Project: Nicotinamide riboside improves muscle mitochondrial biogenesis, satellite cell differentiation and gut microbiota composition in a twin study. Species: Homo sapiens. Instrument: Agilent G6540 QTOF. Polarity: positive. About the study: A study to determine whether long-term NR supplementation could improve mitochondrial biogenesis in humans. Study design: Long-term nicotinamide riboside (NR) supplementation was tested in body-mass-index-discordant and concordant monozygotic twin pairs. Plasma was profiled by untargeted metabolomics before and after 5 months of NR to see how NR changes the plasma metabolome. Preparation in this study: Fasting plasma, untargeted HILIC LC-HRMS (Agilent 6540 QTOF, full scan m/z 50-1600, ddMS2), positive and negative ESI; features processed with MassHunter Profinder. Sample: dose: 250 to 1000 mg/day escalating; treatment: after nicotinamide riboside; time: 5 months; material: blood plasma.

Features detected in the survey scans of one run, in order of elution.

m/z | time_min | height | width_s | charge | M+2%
251.185 | 4.52 | 7.9e2 | 6 | - | -
381.343 | 4.52 | 4.2e2 | 3 | - | -
160.097 | 4.53 | 5.8e2 | 5 | - | -
176.011 | 4.53 | 5.7e2 | 4 | - | -
196.142 | 4.53 | 5.7e2 | 5 | - | -
409.371 | 4.53 | 5.1e2 | 16 | - | -
541.450 | 4.53 | 4.3e2 | 21 | - | -
186.124 | 4.53 | 4.1e2 | 5 | - | -
196.108 | 4.54 | 8.4e2 | 2 | - | -
213.196 | 4.54 | 6.1e2 | 6 | - | -
408.179 | 4.54 | 5.6e2 | 7 | - | -
469.434 | 4.54 | 5.2e2 | 3 | - | -
394.167 | 4.54 | 4.9e2 | 10 | - | -
153.101 | 4.54 | 4.0e2 | 9 | - | -
644.402 | 4.55 | 1.2e3 | 2 | - | -
794.547 | 4.55 | 1.0e3 | 4 | 1 | -
160.037 | 4.55 | 1.0e3 | 4 | - | -
316.321 | 4.55 | 6.9e2 | 29 | - | -
394.164 | 4.55 | 5.8e2 | 7 | - | -
244.264 | 4.55 | 4.0e2 | 6 | - | -
538.539 | 4.55 | 3.7e2 | 7 | - | -
336.314 | 4.56 | 6.5e2 | 12 | - | -
257.224 | 4.56 | 5.6e2 | 6 | - | -
363.306 | 4.56 | 4.6e2 | 5 | - | -
180.049 | 4.57 | 6.4e2 | 12 | - | -
174.124 | 4.57 | 6.1e2 | 15 | - | -
309.226 | 4.57 | 4.1e2 | 6 | - | -
175.106 | 4.57 | 4.0e2 | 3 | - | -
391.284 | 4.58 | 1.4e3 | 28 | - | -
435.322 | 4.58 | 5.0e2 | 8 | - | -
266.223 | 4.58 | 4.6e2 | 13 | - | -
244.191 | 4.59 | 9.9e2 | 9 | - | -
428.383 | 4.59 | 5.9e2 | 34 | - | -
150.112 | 4.59 | 4.9e2 | 6 | - | -
196.024 | 4.59 | 4.4e2 | 10 | - | -
237.234 | 4.60 | 5.8e2 | 18 | - | -
430.162 | 4.60 | 4.7e2 | 16 | - | -
300.202 | 4.60 | 4.3e2 | 5 | - | -
239.149 | 4.61 | 8.0e2 | 9 | - | -
208.134 | 4.61 | 6.3e2 | 2 | - | -
708.493 | 4.61 | 4.1e2 | 6 | - | -
111.055 | 4.61 | 4.0e2 | 11 | - | -
172.096 | 4.61 | 4.0e2 | 4 | - | -
122.053 | 4.62 | 5.6e2 | 19 | - | -
171.150 | 4.62 | 4.6e2 | 9 | - | -
175.109 | 4.62 | 4.3e2 | 4 | - | -
409.374 | 4.62 | 4.0e2 | 6 | - | -
130.049 | 4.63 | 6.2e2 | 2 | - | -
225.130 | 4.63 | 3.8e2 | 3 | - | -
224.129 | 4.64 | 1.1e3 | 24 | - | -
241.155 | 4.64 | 9.4e2 | 10 | - | -
923.013 | 4.65 | 2.1e3 | 38 | - | -
158.067 | 4.65 | 1.2e3 | 13 | - | -
276.196 | 4.65 | 5.3e2 | 5 | - | -
322.284 | 4.65 | 5.1e2 | 9 | - | -
196.127 | 4.65 | 4.9e2 | 4 | - | -
311.312 | 4.65 | 4.7e2 | 5 | - | -
382.378 | 4.66 | 8.5e2 | 7 | - | -
237.167 | 4.66 | 7.4e2 | 5 | - | -
170.127 | 4.66 | 4.6e2 | 4 | - | -
707.490 | 4.67 | 6.9e2 | 6 | - | -
210.160 | 4.67 | 5.6e2 | 6 | - | -
557.443 | 4.67 | 4.6e2 | 10 | - | -
443.334 | 4.70 | 1.1e3 | 10 | - | -
804.847 | 4.70 | 6.3e2 | 9 | - | -
1451.233 | 4.70 | 5.8e2 | 3 | - | -
872.832 | 4.71 | 1.0e3 | 9 | - | -
635.879 | 4.71 | 1.0e3 | 7 | - | -
487.361 | 4.71 | 8.3e2 | 7 | - | -
1145.274 | 4.71 | 6.0e2 | 5 | - | -
364.932 | 4.71 | 5.6e2 | 7 | - | -
941.318 | 4.71 | 4.5e2 | 9 | - | -
261.133 | 4.71 | 4.3e2 | 8 | - | -
704.867 | 4.71 | 4.3e2 | 10 | - | -
1179.775 | 4.72 | 8.9e2 | 10 | - | -
429.318 | 4.72 | 7.6e2 | 9 | - | -
736.856 | 4.72 | 7.3e2 | 4 | - | -
77.070 | 4.72 | 4.5e2 | 7 | - | -
907.325 | 4.72 | 4.2e2 | 4 | - | -
304.102 | 4.73 | 1.4e3 | 4 | - | -
385.293 | 4.73 | 9.9e2 | 7 | - | -
531.391 | 4.73 | 5.2e2 | 6 | - | -
873.334 | 4.73 | 4.3e2 | 9 | - | -
575.414 | 4.73 | 4.2e2 | 5 | - | -
1553.208 | 4.74 | 4.6e2 | 8 | - | -
540.442 | 4.74 | 4.0e2 | 5 | - | -
399.308 | 4.75 | 1.5e3 | 9 | - | -
363.930 | 4.75 | 1.1e3 | 6 | - | -
1383.741 | 4.75 | 8.5e2 | 9 | - | -
355.281 | 4.75 | 8.0e2 | 9 | - | -
1349.245 | 4.75 | 5.8e2 | 7 | - | -
772.858 | 4.75 | 5.4e2 | 6 | - | -
413.324 | 4.76 | 5.7e2 | 10 | - | -
444.335 | 4.76 | 4.5e2 | 6 | - | -
940.822 | 4.77 | 1.2e3 | 9 | - | -
1348.744 | 4.77 | 1.1e3 | 8 | 1 | -
369.298 | 4.77 | 9.3e2 | 6 | - | -
501.376 | 4.77 | 6.9e2 | 5 | - | -
1077.293 | 4.77 | 4.7e2 | 8 | - | -
450.316 | 4.77 | 4.5e2 | 9 | - | -
